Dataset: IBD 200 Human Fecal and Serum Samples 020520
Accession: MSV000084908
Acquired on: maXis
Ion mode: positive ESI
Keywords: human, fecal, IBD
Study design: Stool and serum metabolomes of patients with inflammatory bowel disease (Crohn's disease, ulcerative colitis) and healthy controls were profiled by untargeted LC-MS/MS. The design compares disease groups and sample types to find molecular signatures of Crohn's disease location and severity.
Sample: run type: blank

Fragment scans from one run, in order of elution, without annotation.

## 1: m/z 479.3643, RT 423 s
BEGIN PEAKS
315.216;1000
314.215;955
323.215;700
314.714;629
326.189;629
326.690;568
324.225;471
477.355;385
315.722;379
306.217;281
END PEAKS

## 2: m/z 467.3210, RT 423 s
BEGIN PEAKS
314.213;1000
302.236;539
326.188;486
303.245;466
314.717;443
311.721;409
311.220;371
323.719;368
315.223;360
323.217;329
END PEAKS

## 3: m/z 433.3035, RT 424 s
BEGIN PEAKS
179.003;1000
164.987;622
184.077;420
194.998;348
345.161;312
363.169;309
180.983;307
431.317;247
229.001;243
311.297;211
END PEAKS

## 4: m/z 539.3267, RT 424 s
BEGIN PEAKS
539.322;1000
137.010;74
239.117;56
184.076;54
307.213;48
506.369;38
223.123;36
95.087;28
283.269;28
523.325;28
END PEAKS

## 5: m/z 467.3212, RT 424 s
BEGIN PEAKS
314.212;1000
326.188;633
314.714;496
323.219;416
303.244;322
311.220;272
315.219;263
302.218;258
326.690;230
302.742;223
END PEAKS

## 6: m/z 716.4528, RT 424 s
BEGIN PEAKS
184.076;1000
367.268;205
657.379;130
368.270;96
369.268;88
716.446;84
133.087;77
117.091;70
658.380;63
533.382;61
END PEAKS

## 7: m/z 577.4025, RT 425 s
BEGIN PEAKS
305.248;1000
184.075;546
306.251;472
307.263;468
321.242;450
291.233;403
506.362;315
575.403;280
293.245;253
292.234;224
END PEAKS

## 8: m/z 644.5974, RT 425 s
BEGIN PEAKS
184.075;1000
121.015;487
391.307;365
137.009;353
305.248;353
314.214;290
323.219;268
361.269;258
347.255;252
153.005;226
END PEAKS

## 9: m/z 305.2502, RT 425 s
BEGIN PEAKS
121.015;1000
137.010;529
153.005;270
118.999;240
171.016;145
104.983;93
155.021;82
122.018;71
138.011;56
305.248;44
END PEAKS

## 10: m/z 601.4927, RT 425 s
BEGIN PEAKS
305.247;1000
319.227;995
321.242;456
601.486;433
179.003;409
194.997;214
320.231;193
197.014;173
307.264;159
306.249;137
END PEAKS

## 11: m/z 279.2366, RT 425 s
BEGIN PEAKS
279.235;1000
85.030;609
137.063;303
124.052;297
95.086;272
81.070;138
67.055;108
93.073;102
79.055;96
69.072;74
END PEAKS

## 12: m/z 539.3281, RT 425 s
BEGIN PEAKS
539.322;1000
506.362;102
184.076;94
307.213;55
523.330;51
523.492;47
523.409;44
104.109;43
121.017;40
137.010;38
END PEAKS

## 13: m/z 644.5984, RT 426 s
BEGIN PEAKS
184.075;1000
121.015;446
137.010;417
391.307;336
305.247;325
314.212;263
367.263;246
349.273;235
153.005;235
319.228;226
END PEAKS

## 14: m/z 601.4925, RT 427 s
BEGIN PEAKS
305.247;1000
319.227;945
179.002;502
321.243;476
601.489;398
194.998;281
306.249;218
320.230;187
213.009;151
164.986;133
END PEAKS

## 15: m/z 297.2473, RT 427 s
BEGIN PEAKS
95.086;1000
109.103;478
93.071;460
81.073;431
107.087;323
91.055;320
67.056;273
79.057;245
97.101;197
195.021;166
END PEAKS

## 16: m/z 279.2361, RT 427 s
BEGIN PEAKS
279.234;1000
85.029;885
124.053;507
137.060;425
81.070;268
95.087;231
125.061;140
79.054;131
67.055;95
135.118;83
END PEAKS

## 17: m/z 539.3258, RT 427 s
BEGIN PEAKS
539.323;1000
184.075;86
506.359;67
121.013;64
239.114;53
523.414;39
153.006;37
523.336;34
537.344;33
104.110;31
END PEAKS

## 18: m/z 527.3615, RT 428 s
BEGIN PEAKS
184.075;1000
527.357;884
525.341;851
104.108;345
121.015;178
185.077;137
86.097;100
125.002;96
137.011;85
153.004;75
END PEAKS

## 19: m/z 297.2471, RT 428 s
BEGIN PEAKS
95.086;1000
81.071;866
109.103;729
85.029;604
105.071;589
83.050;545
91.057;523
107.086;448
93.070;446
114.954;408
END PEAKS

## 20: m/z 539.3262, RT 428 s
BEGIN PEAKS
539.321;1000
137.009;72
523.410;60
256.270;48
537.308;47
184.075;45
121.014;44
537.392;40
523.327;39
171.016;39
END PEAKS

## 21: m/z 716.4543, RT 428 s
BEGIN PEAKS
184.076;1000
367.267;154
657.374;109
368.269;78
133.088;77
533.383;77
716.445;71
177.113;69
658.377;65
369.263;53
END PEAKS

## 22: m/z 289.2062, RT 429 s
BEGIN PEAKS
121.015;1000
137.010;743
118.999;390
153.005;370
104.984;201
171.016;170
122.015;123
122.994;120
155.020;115
123.012;89
END PEAKS

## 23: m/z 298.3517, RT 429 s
BEGIN PEAKS
298.349;1000
95.087;137
81.070;118
109.102;102
93.072;50
79.055;50
107.088;42
67.056;40
83.086;37
95.050;32
END PEAKS

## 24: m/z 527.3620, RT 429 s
BEGIN PEAKS
527.355;1000
525.343;835
184.076;588
104.108;213
121.015;79
185.079;59
506.363;56
524.372;54
205.110;51
289.205;49
END PEAKS

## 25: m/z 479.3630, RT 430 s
BEGIN PEAKS
326.187;1000
314.215;764
323.218;733
314.716;467
315.218;459
324.224;448
326.692;412
477.343;367
323.721;297
315.721;275
END PEAKS

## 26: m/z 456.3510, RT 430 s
BEGIN PEAKS
302.240;1000
314.215;985
326.189;658
315.219;648
121.014;530
314.714;498
323.722;454
303.246;398
323.219;388
327.190;387
END PEAKS

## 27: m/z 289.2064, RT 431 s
BEGIN PEAKS
121.015;1000
137.010;676
119.000;425
153.005;260
104.984;174
171.015;132
122.994;112
122.015;105
155.020;95
75.027;93
END PEAKS

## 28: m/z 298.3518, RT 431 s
BEGIN PEAKS
298.350;1000
95.087;175
81.071;99
109.103;62
97.103;47
85.101;43
69.072;37
149.136;37
95.050;33
91.055;32
END PEAKS

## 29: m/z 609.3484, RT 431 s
BEGIN PEAKS
609.342;1000
184.075;566
307.214;263
305.248;260
289.204;143
205.110;99
223.120;70
121.016;56
239.117;44
137.011;44
END PEAKS

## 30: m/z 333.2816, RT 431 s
BEGIN PEAKS
121.015;1000
137.010;587
123.012;513
122.015;510
153.004;365
139.007;314
138.010;264
154.006;158
155.019;149
171.015;134
END PEAKS

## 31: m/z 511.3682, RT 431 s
BEGIN PEAKS
511.362;1000
104.108;997
184.075;552
137.010;443
153.004;254
506.360;250
221.106;167
231.057;143
509.333;142
125.001;128
END PEAKS

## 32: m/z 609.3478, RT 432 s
BEGIN PEAKS
609.342;1000
184.076;153
305.248;74
307.215;66
289.203;40
205.110;27
223.121;20
121.015;20
239.117;13
307.263;13
END PEAKS

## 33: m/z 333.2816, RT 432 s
BEGIN PEAKS
121.014;1000
137.010;891
123.012;731
122.016;500
153.005;360
138.010;314
139.006;308
118.999;221
171.016;122
105.021;102
END PEAKS

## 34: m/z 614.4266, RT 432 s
BEGIN PEAKS
307.215;1000
289.204;534
305.247;407
205.109;335
611.349;323
223.121;279
308.216;230
121.015;170
239.114;128
433.302;126
END PEAKS

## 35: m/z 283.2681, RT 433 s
BEGIN PEAKS
95.087;1000
81.071;812
85.029;664
93.071;414
109.102;406
79.055;298
67.055;283
69.071;239
91.056;235
97.066;221
END PEAKS

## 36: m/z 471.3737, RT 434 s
BEGIN PEAKS
137.009;1000
121.014;797
153.006;742
118.999;334
171.015;291
221.102;211
315.220;192
179.123;177
345.156;176
469.363;170
END PEAKS

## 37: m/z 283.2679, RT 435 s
BEGIN PEAKS
95.087;1000
81.071;812
85.029;547
93.070;339
109.102;330
79.055;300
67.055;295
107.087;278
69.071;250
97.066;231
END PEAKS

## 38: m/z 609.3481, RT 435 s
BEGIN PEAKS
609.341;1000
184.075;970
607.326;788
305.247;278
307.214;130
289.205;91
205.110;70
185.079;56
307.262;45
329.200;43
END PEAKS

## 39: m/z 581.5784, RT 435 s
BEGIN PEAKS
305.246;1000
184.077;831
77.007;480
506.363;368
303.235;362
161.061;343
217.126;340
302.237;337
283.265;323
298.349;323
END PEAKS

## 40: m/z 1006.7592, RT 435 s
BEGIN PEAKS
1006.748;1000
496.363;738
184.076;211
1004.734;172
497.367;148
1002.759;84
528.350;67
704.500;66
700.463;60
115.078;56
END PEAKS

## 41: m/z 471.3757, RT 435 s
BEGIN PEAKS
137.009;1000
121.016;499
171.017;439
179.120;402
153.003;303
188.128;278
155.020;269
303.250;266
221.103;242
316.211;218
END PEAKS

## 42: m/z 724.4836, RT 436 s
BEGIN PEAKS
184.076;1000
133.086;117
367.262;103
89.061;90
443.281;80
185.079;77
724.475;74
506.360;74
117.093;72
722.460;65
END PEAKS

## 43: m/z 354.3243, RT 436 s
BEGIN PEAKS
99.064;1000
61.011;834
77.006;675
97.048;573
75.027;435
113.079;435
85.048;409
101.043;400
117.074;262
115.059;246
END PEAKS

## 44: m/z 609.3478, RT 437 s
BEGIN PEAKS
184.075;1000
609.341;439
607.326;339
305.247;230
185.078;63
307.261;49
END PEAKS

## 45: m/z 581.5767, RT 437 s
BEGIN PEAKS
305.247;1000
184.075;593
77.007;298
301.214;240
283.267;232
506.363;220
302.239;205
303.231;202
298.351;188
109.103;174
END PEAKS

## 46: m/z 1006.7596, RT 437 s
BEGIN PEAKS
1006.748;1000
496.360;608
497.369;193
1004.731;165
527.363;162
184.074;124
367.269;84
529.372;72
498.367;71
513.362;60
END PEAKS

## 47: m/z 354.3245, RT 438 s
BEGIN PEAKS
61.012;1000
99.063;862
77.006;619
97.048;459
75.027;458
85.048;332
101.044;316
117.074;255
113.080;213
111.063;172
END PEAKS

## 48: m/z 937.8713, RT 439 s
BEGIN PEAKS
937.864;1000
496.357;343
934.693;298
935.696;227
184.078;215
527.363;154
935.536;90
525.345;82
435.280;73
175.135;66
END PEAKS

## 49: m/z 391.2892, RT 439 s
BEGIN PEAKS
137.010;1000
149.025;897
118.998;700
381.190;629
341.275;569
153.004;530
184.074;512
149.095;509
206.127;473
95.086;467
END PEAKS

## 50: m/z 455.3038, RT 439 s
BEGIN PEAKS
121.016;1000
153.004;521
137.009;503
188.129;273
455.299;262
170.115;221
184.074;216
337.205;209
180.127;158
95.087;152
END PEAKS

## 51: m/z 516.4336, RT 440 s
BEGIN PEAKS
137.010;1000
153.005;603
239.117;513
221.103;400
171.015;394
155.020;193
350.277;171
139.006;170
121.015;169
242.147;132
END PEAKS

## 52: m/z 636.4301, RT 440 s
BEGIN PEAKS
184.075;1000
305.246;112
307.263;80
636.429;69
303.242;54
137.008;50
185.078;47
349.277;45
END PEAKS

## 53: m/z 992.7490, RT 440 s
BEGIN PEAKS
496.360;1000
990.752;620
497.366;460
527.355;206
498.365;135
989.500;123
184.074;122
101.061;108
672.414;101
644.456;99
END PEAKS

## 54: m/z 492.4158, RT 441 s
BEGIN PEAKS
326.259;1000
327.263;851
489.360;729
336.272;428
490.352;365
209.124;343
326.760;303
218.129;257
335.267;254
327.765;240
END PEAKS

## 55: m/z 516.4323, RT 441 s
BEGIN PEAKS
137.010;1000
239.116;628
153.006;604
171.016;386
221.102;327
359.284;196
513.365;193
350.281;172
138.012;167
118.999;155
END PEAKS

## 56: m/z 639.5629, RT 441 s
BEGIN PEAKS
184.075;1000
639.557;399
137.011;378
121.015;289
391.310;275
307.262;196
153.005;176
305.251;139
407.302;124
185.078;111
END PEAKS

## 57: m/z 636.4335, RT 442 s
BEGIN PEAKS
184.075;1000
305.248;154
307.263;126
303.247;86
349.275;55
137.009;51
153.005;50
306.250;47
END PEAKS

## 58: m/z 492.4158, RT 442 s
BEGIN PEAKS
326.258;1000
327.267;592
335.264;553
327.769;368
336.270;329
326.761;295
489.358;292
387.260;273
490.356;228
336.774;217
END PEAKS

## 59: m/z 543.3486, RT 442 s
BEGIN PEAKS
541.334;1000
543.349;356
541.421;238
305.247;230
540.326;210
541.499;182
137.010;90
184.076;87
523.415;84
307.263;70
END PEAKS

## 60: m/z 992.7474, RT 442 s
BEGIN PEAKS
992.735;1000
496.362;771
990.751;489
527.361;299
497.366;283
184.074;169
525.345;140
131.070;83
989.758;83
518.466;82
END PEAKS

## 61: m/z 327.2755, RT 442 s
BEGIN PEAKS
77.006;1000
121.016;496
137.009;424
95.017;303
117.037;291
121.032;257
114.953;250
116.971;147
132.965;129
325.270;122
END PEAKS

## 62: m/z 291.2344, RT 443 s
BEGIN PEAKS
121.015;1000
137.010;797
119.001;280
138.989;272
153.007;243
139.006;171
122.994;138
104.984;132
193.019;98
122.013;92
END PEAKS

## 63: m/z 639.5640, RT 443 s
BEGIN PEAKS
184.075;1000
137.010;345
121.015;329
639.557;252
391.308;188
153.005;163
307.264;129
407.302;104
305.245;101
373.300;86
END PEAKS

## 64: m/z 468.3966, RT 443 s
BEGIN PEAKS
303.247;1000
302.741;576
311.240;571
303.748;504
302.237;500
312.253;381
311.745;300
304.252;275
221.105;254
339.225;211
END PEAKS

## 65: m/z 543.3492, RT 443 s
BEGIN PEAKS
541.333;1000
305.248;367
543.345;356
540.323;258
541.424;227
541.501;107
523.417;89
239.111;63
306.253;58
277.220;57
END PEAKS

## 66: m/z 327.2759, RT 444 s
BEGIN PEAKS
77.006;1000
95.017;182
121.016;169
137.012;112
117.039;104
83.087;92
95.087;86
103.021;85
116.968;77
132.964;68
END PEAKS

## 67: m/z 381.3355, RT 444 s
BEGIN PEAKS
381.332;1000
111.039;588
129.049;556
145.044;316
127.034;203
363.322;177
113.018;106
347.287;101
365.302;96
95.006;92
END PEAKS

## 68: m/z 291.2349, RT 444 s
BEGIN PEAKS
121.015;1000
137.010;432
118.999;359
153.004;203
104.984;194
227.025;139
123.011;132
171.017;128
209.015;128
193.019;127
END PEAKS

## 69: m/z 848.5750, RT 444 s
BEGIN PEAKS
184.075;1000
848.570;204
846.548;58
185.078;54
END PEAKS

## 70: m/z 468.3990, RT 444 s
BEGIN PEAKS
303.246;1000
302.239;995
304.252;426
303.748;425
312.253;382
302.740;373
311.246;364
153.007;312
312.756;280
137.011;249
END PEAKS

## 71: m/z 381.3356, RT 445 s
BEGIN PEAKS
111.039;1000
381.332;946
129.049;609
127.033;320
145.044;283
363.320;212
113.018;189
95.006;131
131.030;99
347.292;97
END PEAKS

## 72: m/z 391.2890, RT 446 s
BEGIN PEAKS
215.136;1000
184.075;833
350.280;786
194.137;582
153.005;547
137.010;544
109.105;481
149.024;472
389.265;431
164.106;421
END PEAKS

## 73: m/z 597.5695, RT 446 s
BEGIN PEAKS
184.075;1000
597.565;620
305.246;384
595.546;250
319.226;210
343.270;196
579.558;180
304.255;169
595.393;147
577.536;130
END PEAKS

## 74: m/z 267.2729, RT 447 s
BEGIN PEAKS
95.087;1000
81.071;722
109.102;374
67.055;369
69.071;268
83.087;245
79.056;191
71.050;119
123.118;109
97.102;84
END PEAKS

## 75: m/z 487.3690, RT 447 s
BEGIN PEAKS
137.010;1000
153.005;618
171.015;324
121.016;223
221.104;210
469.351;194
155.020;170
139.009;162
467.340;156
239.114;150
END PEAKS

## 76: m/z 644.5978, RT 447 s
BEGIN PEAKS
121.015;1000
184.076;631
137.010;606
391.308;576
153.005;403
392.310;200
373.298;154
122.014;151
171.015;146
461.324;127
END PEAKS

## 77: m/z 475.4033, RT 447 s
BEGIN PEAKS
137.010;1000
121.015;949
153.006;353
171.014;261
473.327;211
355.221;197
139.006;187
138.010;162
122.015;147
472.343;143
END PEAKS

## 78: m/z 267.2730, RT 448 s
BEGIN PEAKS
95.087;1000
81.071;675
67.055;450
109.102;372
69.071;188
83.087;179
79.055;160
96.090;106
97.102;103
71.050;91
END PEAKS

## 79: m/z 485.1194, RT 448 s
BEGIN PEAKS
485.116;1000
137.010;906
153.005;397
171.016;292
221.103;226
155.019;210
467.338;147
483.301;130
281.055;118
239.113;106
END PEAKS

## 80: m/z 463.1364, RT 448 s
BEGIN PEAKS
225.045;1000
281.053;965
299.064;961
223.066;680
207.034;581
300.065;322
282.054;289
226.046;251
224.067;217
283.048;200
END PEAKS

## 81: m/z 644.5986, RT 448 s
BEGIN PEAKS
121.015;1000
391.307;838
137.010;724
184.075;602
153.005;330
373.297;260
171.015;228
644.590;196
392.310;188
625.581;139
END PEAKS

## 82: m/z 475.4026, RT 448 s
BEGIN PEAKS
121.015;1000
137.010;970
153.005;592
223.065;349
179.121;308
171.016;305
207.035;260
225.045;238
473.367;234
221.112;210
END PEAKS

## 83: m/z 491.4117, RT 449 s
BEGIN PEAKS
326.259;1000
327.266;778
489.354;751
336.272;728
335.262;623
489.392;596
326.759;521
327.768;467
489.105;365
470.354;358
END PEAKS

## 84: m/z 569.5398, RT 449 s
BEGIN PEAKS
569.533;1000
305.248;860
551.524;486
567.359;466
567.522;407
549.506;387
317.256;296
506.365;260
552.529;258
284.298;222
END PEAKS

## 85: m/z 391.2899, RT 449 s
BEGIN PEAKS
184.077;1000
251.044;679
341.276;647
185.129;546
252.030;523
100.975;520
224.137;509
137.011;497
194.135;491
149.026;489
END PEAKS

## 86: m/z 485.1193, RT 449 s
BEGIN PEAKS
485.114;1000
137.010;678
153.004;554
171.016;429
467.342;202
221.105;173
225.048;165
301.065;161
223.064;147
283.046;135
END PEAKS

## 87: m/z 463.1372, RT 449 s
BEGIN PEAKS
281.053;1000
225.045;979
299.064;877
223.066;816
207.035;734
282.056;277
300.064;251
224.067;241
226.046;221
301.064;175
END PEAKS

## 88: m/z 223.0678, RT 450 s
BEGIN PEAKS
191.002;1000
209.015;918
207.034;409
210.013;277
192.004;231
133.015;226
100.974;215
193.002;165
127.010;150
73.047;140
END PEAKS

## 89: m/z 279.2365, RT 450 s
BEGIN PEAKS
279.233;1000
85.029;641
124.054;255
137.061;165
248.991;127
81.072;110
125.060;85
266.999;84
95.087;80
191.004;52
END PEAKS

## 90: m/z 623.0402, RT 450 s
BEGIN PEAKS
184.075;1000
623.035;609
540.007;386
121.015;224
477.993;148
137.010;141
558.017;135
185.078;87
393.976;64
475.994;62
END PEAKS

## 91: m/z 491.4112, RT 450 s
BEGIN PEAKS
326.260;1000
327.266;688
335.266;589
489.353;583
489.113;426
326.758;401
327.769;399
336.272;375
489.394;347
239.115;346
END PEAKS

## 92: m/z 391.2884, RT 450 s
BEGIN PEAKS
149.025;1000
359.280;807
369.251;702
389.311;530
184.077;512
119.000;509
208.038;443
252.037;401
233.142;385
215.134;365
END PEAKS

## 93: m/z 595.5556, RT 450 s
BEGIN PEAKS
184.076;1000
308.265;141
595.553;136
307.264;135
577.534;116
579.555;100
343.267;91
302.240;72
578.542;68
325.257;67
END PEAKS

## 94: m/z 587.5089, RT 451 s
BEGIN PEAKS
305.247;1000
306.251;185
307.262;121
END PEAKS

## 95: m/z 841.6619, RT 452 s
BEGIN PEAKS
184.075;1000
367.266;629
368.272;117
369.270;84
837.603;74
185.079;65
838.599;61
497.389;52
END PEAKS

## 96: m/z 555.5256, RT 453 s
BEGIN PEAKS
555.518;1000
553.374;725
305.249;678
113.080;265
184.075;260
538.513;226
537.504;222
303.234;187
95.086;170
266.288;151
END PEAKS

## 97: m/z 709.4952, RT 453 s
BEGIN PEAKS
184.075;1000
367.268;547
706.471;295
133.088;280
707.471;254
117.094;202
177.114;196
175.134;162
707.399;162
368.265;139
END PEAKS

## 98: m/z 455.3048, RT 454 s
BEGIN PEAKS
121.015;1000
137.009;682
153.004;300
455.305;298
119.000;253
171.015;211
453.282;105
205.112;95
85.104;76
161.109;76
END PEAKS

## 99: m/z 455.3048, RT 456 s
BEGIN PEAKS
121.015;1000
137.011;451
153.006;301
171.016;231
453.281;152
205.108;126
119.000;112
161.111;101
122.013;92
138.010;91
END PEAKS

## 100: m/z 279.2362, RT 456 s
BEGIN PEAKS
279.236;1000
85.030;950
124.054;416
137.061;328
95.086;154
125.061;119
79.055;80
110.038;76
81.070;74
138.069;74
END PEAKS
